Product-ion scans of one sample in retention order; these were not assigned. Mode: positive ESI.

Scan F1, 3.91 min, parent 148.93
85.79:23 93.05:9 102.09:16 116.63:100 120.34:6 121.25:6 133.93:22 134.61:56 136.03:10 138.69:15 148.86:62

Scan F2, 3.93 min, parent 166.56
104.68:13 122.69:4 130.79:4 134.56:41 138.90:7 148.20:7 151.71:8 152.51:100 156.79:3 166.70:7

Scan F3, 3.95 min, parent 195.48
80.74:6 119.68:9 132.85:22 150.74:13 162.72:48 163.74:57 166.50:23 168.67:7 175.83:4 176.82:100 179.62:5 180.44:63 181.65:6 186.28:8 192.47:11

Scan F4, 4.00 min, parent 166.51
119.83:23 122.64:4 130.70:3 134.67:37 138.81:11 148.50:11 151.57:3 152.47:100 166.69:6

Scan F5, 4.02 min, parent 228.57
70.75:11 115.46:4 136.61:4 156.93:6 180.69:10 182.78:63 184.75:4 192.97:5 196.45:9 200.86:7 209.66:23 210.59:100 225.82:6 228.37:48

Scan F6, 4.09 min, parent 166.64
104.76:8 119.91:88 121.04:7 134.62:22 138.93:6 148.69:14 152.50:100 166.67:9

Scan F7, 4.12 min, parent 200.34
112.66:8 121.73:11 125.78:21 128.22:19 136.60:24 141.58:7 153.80:26 154.50:21 155.83:10 167.51:56 168.82:26 171.95:12 180.35:11 180.98:5 181.74:25 182.71:100 185.46:29 189.26:5 200.07:41

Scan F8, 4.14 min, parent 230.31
138.87:14 141.68:25 145.77:11 158.58:4 168.73:15 174.56:12 184.83:11 197.56:13 199.71:17 200.51:20 201.35:10 209.61:17 212.47:100 221.91:12 228.64:42

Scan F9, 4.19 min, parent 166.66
119.87:100 120.88:7 134.58:8 148.77:8 152.48:19

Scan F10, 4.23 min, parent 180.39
85.55:14 95.10:16 104.96:33 105.81:39 106.78:24 120.69:20 122.93:37 134.46:8 135.58:5 136.54:19 138.41:53 144.52:19 148.88:37 150.86:38 151.90:36 152.82:63 154.74:35 161.74:35 162.74:100 165.49:16 166.48:25 177.74:14

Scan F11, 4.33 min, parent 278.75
148.76:36 162.86:3 166.62:24 181.51:7 198.39:6 204.56:100 214.76:17 221.69:9 222.71:10 232.62:37 242.90:6 260.98:11 263.41:38 264.25:21

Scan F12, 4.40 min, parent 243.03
104.83:5 108.96:5 109.96:3 124.51:2 136.04:1 138.70:2 165.11:10 169.04:4 182.33:2 185.69:2 194.58:1 196.69:6 199.08:2 206.69:3 214.83:12 218.59:1 223.74:2 224.83:2 225.70:7 228.52:5 242.90:100

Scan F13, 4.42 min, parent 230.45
151.47:28 158.80:40 161.80:14 167.73:17 170.69:10 173.86:11 176.42:16 184.66:73 187.71:11 188.69:39 193.55:16 194.72:90 199.78:35 201.64:36 206.78:17 210.43:52 211.79:14 212.76:100 215.46:16 220.08:75 230.15:35 230.78:9

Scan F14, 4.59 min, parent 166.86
119.89:100 120.83:7 122.80:5 134.69:34 138.91:4 148.71:20 149.55:6 151.87:5 152.52:77 166.59:4

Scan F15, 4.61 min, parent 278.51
122.81:34 127.55:52 149.06:22 166.50:41 172.48:76 180.91:23 201.25:15 202.56:8 204.41:100 227.80:10 232.72:49 242.48:9 247.83:13 250.62:29 260.58:58 262.30:48 263.47:10 264.97:41 266.56:36 270.51:12 278.79:13

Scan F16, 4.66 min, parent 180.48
68.75:6 80.77:4 96.06:7 98.74:4 104.76:16 117.65:11 120.74:6 121.65:5 122.87:44 123.57:14 124.73:18 134.83:11 148.84:34 149.57:4 151.59:18 152.52:41 162.74:100 165.56:14 166.18:9 180.80:27

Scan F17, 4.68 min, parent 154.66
77.52:11 84.83:13 108.79:50 112.68:22 121.23:4 122.84:7 126.77:22 136.64:100 154.66:11

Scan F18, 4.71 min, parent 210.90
69.75:3 83.81:10 85.77:4 114.05:5 136.75:3 141.04:5 148.85:39 149.87:6 164.80:5 166.85:100 178.71:8 182.20:6 182.91:51 184.85:4 192.74:22 193.74:23 195.99:5 206.85:4 210.86:55

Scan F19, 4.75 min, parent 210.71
69.81:6 83.43:9 85.87:9 106.86:8 125.78:7 128.04:5 132.76:4 148.83:91 149.65:10 154.91:4 165.56:4 166.81:63 167.86:12 177.62:38 182.79:100 183.89:8 192.68:39 193.99:22 195.00:4 195.87:11 196.60:6 210.94:35

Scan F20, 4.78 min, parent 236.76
163.76:7 173.88:5 190.74:9 191.79:22 201.82:29 218.59:5 219.63:100

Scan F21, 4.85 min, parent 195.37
69.64:6 109.10:4 132.75:15 148.29:15 150.99:20 152.75:6 161.15:7 162.67:74 163.71:14 164.56:10 166.17:13 167.56:26 170.92:6 176.77:100 177.73:12 179.75:34 180.52:67 186.17:16

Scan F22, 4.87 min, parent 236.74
173.77:3 190.62:7 191.79:18 201.79:26 219.01:9 219.66:100

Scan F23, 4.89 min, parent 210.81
69.82:7 110.80:4 124.64:3 126.82:5 137.69:4 145.28:10 148.90:68 149.82:8 152.83:3 166.82:100 169.58:4 178.00:3 182.89:94 184.58:16 186.70:7 192.66:17 193.77:6 194.93:6 196.52:13 197.42:3 210.87:32

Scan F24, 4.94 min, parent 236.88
135.94:3 173.69:5 190.68:5 191.80:11 201.78:31 208.67:5 218.74:9 219.66:100 236.61:5

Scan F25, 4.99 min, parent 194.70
67.00:4 94.65:7 108.68:9 137.86:4 148.73:4 150.74:4 161.57:50 165.88:8 166.53:4 176.88:10 178.55:7 179.60:100 180.48:9 194.91:6

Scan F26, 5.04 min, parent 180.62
92.68:7 104.73:48 120.73:6 122.67:27 134.69:16 138.45:4 139.06:9 147.86:28 148.63:44 151.60:5 152.72:59 161.76:8 162.72:100 163.84:6 165.35:7 166.55:29 180.92:10

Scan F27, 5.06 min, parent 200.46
110.74:8 126.84:5 128.59:4 129.86:16 153.01:19 154.04:5 155.84:11 161.37:14 164.04:20 166.98:10 168.24:4 168.85:15 169.54:13 172.81:100 182.13:51 182.84:40 184.10:6 185.62:14 190.53:17 200.18:5

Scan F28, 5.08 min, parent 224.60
122.81:3 128.74:4 177.64:9 178.93:8 180.91:100 188.88:9 195.66:5 196.89:8 198.56:5 206.52:16 224.37:14

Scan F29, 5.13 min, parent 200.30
92.69:13 113.93:13 122.89:11 128.82:7 142.59:9 153.41:5 154.68:9 163.43:3 167.58:65 172.73:46 182.78:100 185.49:45 186.68:6 190.29:10 200.01:12

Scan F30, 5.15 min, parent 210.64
66.82:5 85.09:4 122.15:3 132.74:8 139.75:4 148.88:56 149.76:4 166.74:80 167.55:8 169.56:10 177.52:18 178.72:3 179.63:6 182.87:100 192.79:42 194.00:19 194.87:12 195.54:24 196.63:11 200.88:5 206.62:4 210.87:24

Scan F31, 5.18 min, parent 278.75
95.88:4 144.35:10 148.84:100 166.68:27 170.86:9 174.20:4 202.35:7 203.74:27 204.61:37 234.31:8 235.80:16 236.99:6 247.47:9 249.19:4 250.70:4 260.00:17 260.67:57 261.88:17 278.86:9

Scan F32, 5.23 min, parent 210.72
69.74:9 100.64:3 148.84:45 149.96:6 153.07:3 156.76:6 163.91:3 166.82:100 177.63:11 182.92:60 184.73:3 192.64:38 193.91:12 195.50:6 196.39:3 210.81:37

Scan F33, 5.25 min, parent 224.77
93.03:4 128.84:4 136.63:4 164.28:10 177.58:7 178.60:5 180.77:100 192.63:11 195.31:8 196.62:11 198.73:6 206.90:12 214.47:4 224.67:6

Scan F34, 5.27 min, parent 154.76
68.70:10 70.84:8 77.29:7 80.80:4 95.04:14 108.62:27 111.91:16 112.83:100 122.84:6 124.07:5 126.82:99 135.86:8 136.71:35 140.65:43 154.89:15

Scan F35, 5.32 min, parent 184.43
71.58:5 85.74:27 98.84:12 107.59:6 112.95:9 126.48:27 127.70:34 128.80:33 134.94:3 137.82:8 139.96:18 141.05:4 148.88:10 154.64:100 155.66:98 156.78:41 166.25:35 166.91:63 167.73:10 169.49:16

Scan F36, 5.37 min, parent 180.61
79.25:9 104.84:6 110.66:9 122.71:30 124.97:20 133.90:21 134.91:9 135.60:11 149.03:19 152.78:25 162.69:100 166.36:54 176.77:5 178.75:11 180.88:10

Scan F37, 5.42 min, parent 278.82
148.86:78 158.35:5 166.59:100 186.84:5 190.73:6 203.28:9 204.41:78 215.06:11 216.53:15 231.77:11 232.75:13 233.58:16 234.52:6 237.75:6 254.92:8 260.81:21 264.45:43 267.39:3 269.56:27 278.77:7

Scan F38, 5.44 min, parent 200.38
108.59:21 110.14:21 127.46:34 128.86:28 139.00:58 155.47:29 156.97:16 163.80:14 167.83:46 168.85:12 170.66:19 171.99:23 172.87:84 180.75:14 181.92:95 182.63:100 185.50:75 200.08:11

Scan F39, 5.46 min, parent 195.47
88.75:28 109.71:6 120.73:5 132.65:9 134.95:8 138.46:14 148.62:22 149.84:6 150.80:28 152.63:17 162.61:77 163.41:5 168.53:13 176.85:100 177.69:27 178.66:13 179.80:18 180.89:49 181.58:8 185.78:21 186.74:25 195.72:21

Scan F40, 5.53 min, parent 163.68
88.61:11 102.63:5 103.34:6 106.75:100 116.85:19 117.61:16 118.62:20 119.57:20 126.70:3 130.71:4 131.43:34 133.62:57 135.74:40 144.81:24 148.56:38 149.51:97 164.01:12

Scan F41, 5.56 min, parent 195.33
69.86:16 72.56:3 108.93:16 132.66:19 148.73:9 149.39:6 150.49:8 151.59:3 162.57:100 163.22:4 167.01:12 176.16:8 176.90:84 179.69:33 180.46:51 181.62:9 195.34:13

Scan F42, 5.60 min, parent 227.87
180.81:10 182.77:6 208.86:13 210.14:6 210.79:100 228.11:14

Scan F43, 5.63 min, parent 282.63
94.74:22 108.61:26 170.79:12 174.64:31 176.55:45 182.86:5 218.92:100 222.74:50 236.70:59 245.72:30 250.59:20 252.81:27 254.48:56 257.77:18 264.37:99 267.75:36 268.49:28 272.21:40 273.52:13 275.81:17 282.72:22

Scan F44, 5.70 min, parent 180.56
69.67:6 70.64:5 120.81:7 122.82:11 134.75:64 136.67:6 137.76:6 138.66:4 148.81:16 152.61:35 161.90:9 162.78:100 163.98:9 166.43:8 180.93:11

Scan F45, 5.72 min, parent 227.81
180.70:10 208.85:12 210.19:6 210.81:100 228.21:6

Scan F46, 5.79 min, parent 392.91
113.53:6 148.23:4 148.91:100 149.91:50 150.82:3 165.85:7 166.67:47 167.67:32 260.79:25 261.52:9 278.62:43 279.70:53 308.85:7 356.72:3 365.37:4 374.85:3

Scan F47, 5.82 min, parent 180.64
94.71:19 95.76:9 110.88:14 120.76:17 122.76:24 133.94:37 137.10:17 147.52:34 148.75:52 150.78:5 152.81:100 162.35:61 162.95:53 163.79:13 166.77:40

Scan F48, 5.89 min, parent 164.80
84.74:4 104.77:13 105.58:6 117.60:14 120.69:27 121.75:9 131.46:22 132.71:11 133.61:56 134.91:3 136.65:22 138.61:13 145.99:14 146.73:7 147.80:10 149.61:28 150.54:100 164.80:39

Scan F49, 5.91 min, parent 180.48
69.91:3 105.01:4 106.71:5 110.69:4 120.28:4 122.91:7 133.82:6 134.77:9 136.41:6 140.36:3 148.61:6 152.80:22 161.88:4 162.82:100 165.59:9 166.48:11 180.82:9

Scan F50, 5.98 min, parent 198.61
85.83:71 112.81:5 124.84:20 126.66:18 137.93:4 141.45:8 142.81:6 152.56:13 158.79:9 162.73:29 166.60:100 168.03:8 169.63:12 170.64:11 177.88:4 179.98:48 180.77:96 181.87:25 182.56:19 184.45:85 192.82:8 198.93:25

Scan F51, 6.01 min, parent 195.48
84.63:23 122.59:14 132.42:14 138.72:12 148.39:3 151.06:7 159.84:8 161.63:3 162.86:47 163.64:22 166.87:51 168.44:12 176.75:41 178.96:17 180.35:100 186.09:15 192.31:17

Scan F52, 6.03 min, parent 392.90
112.36:4 113.40:4 148.12:3 148.89:99 149.88:71 150.96:6 166.64:60 167.72:36 260.37:27 261.46:32 277.82:4 278.76:63 279.70:100 280.69:11 373.89:3 375.20:6

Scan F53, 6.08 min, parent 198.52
82.34:14 85.78:50 94.81:20 110.79:27 112.80:33 113.68:12 136.97:13 139.19:17 140.77:4 162.66:8 165.53:13 166.44:21 168.56:12 169.58:41 170.58:5 180.10:59 180.89:100 182.96:45 184.42:96 187.01:14

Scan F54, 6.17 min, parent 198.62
85.58:26 106.86:6 113.65:8 115.95:3 121.01:14 128.72:10 142.90:7 165.61:9 166.59:100 167.71:9 169.63:11 180.02:41 180.75:32 182.42:11 183.59:31 184.38:77 185.37:3 198.61:7

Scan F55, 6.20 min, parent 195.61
83.77:9 88.75:23 95.02:6 98.44:6 106.56:3 132.80:43 134.98:10 150.80:21 162.81:49 163.71:67 164.80:6 166.85:13 167.89:8 176.82:100 177.98:8 179.58:11 180.47:50 181.64:67 192.56:24

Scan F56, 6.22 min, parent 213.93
114.90:4 140.65:11 141.94:3 148.87:7 157.59:100 182.65:5 194.60:28 195.83:7 196.88:18 200.31:13 214.14:16

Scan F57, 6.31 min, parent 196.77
69.74:8 104.82:5 112.73:32 123.74:5 136.94:4 140.69:6 150.53:3 162.91:10 163.67:100 164.73:34 167.41:7 168.83:52 178.57:51 179.91:28 181.19:87 182.47:58 186.60:3 196.75:48

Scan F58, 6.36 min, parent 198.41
85.77:100 112.86:10 113.95:29 124.75:6 148.74:8 152.91:27 155.65:7 161.59:8 165.61:24 166.62:20 169.88:28 179.90:62 180.92:86 182.34:17 183.70:13 198.03:46 198.68:4

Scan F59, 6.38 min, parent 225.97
128.72:8 148.81:5 176.61:5 180.86:100 181.98:39 183.96:9 196.66:18 197.79:12 198.55:5 206.44:4 208.92:5 211.46:6 212.69:7 217.49:6 225.95:8

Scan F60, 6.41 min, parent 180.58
82.31:15 84.49:5 95.72:14 100.95:11 104.62:10 106.55:9 120.46:4 123.77:5 124.86:13 134.70:6 136.60:24 140.45:3 147.19:5 148.66:77 151.61:19 152.56:37 154.56:5 162.75:100 166.54:40 180.88:32

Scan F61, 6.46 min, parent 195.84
150.59:4 163.59:100 176.88:10 179.96:4 180.88:20 181.50:43 195.93:4

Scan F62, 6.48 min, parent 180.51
104.46:10 106.56:8 112.70:11 133.52:19 134.50:29 135.40:5 136.90:7 147.75:5 148.62:49 151.89:13 152.65:20 153.50:6 161.47:14 162.63:100 163.74:13 165.22:9 166.36:27 170.58:4 180.78:19

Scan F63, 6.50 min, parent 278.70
122.85:7 129.09:4 130.80:18 149.01:69 156.84:5 165.67:15 166.65:65 202.79:4 204.34:100 204.95:6 216.62:12 217.97:9 232.53:5 249.03:6 250.40:12 260.62:25 263.78:40 264.55:7 278.86:28

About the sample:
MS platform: LCQ Advantage
Treatment: taurolithocholic acid (TLCA)
Run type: medium control
Project: Biofilm inhibitor taurolithocholic acid alters colony morphology, specialized metabolism, and virulence of Pseudomonas aeruginosa
Keywords: Bile acids, biofilms, taurolithocholic acid
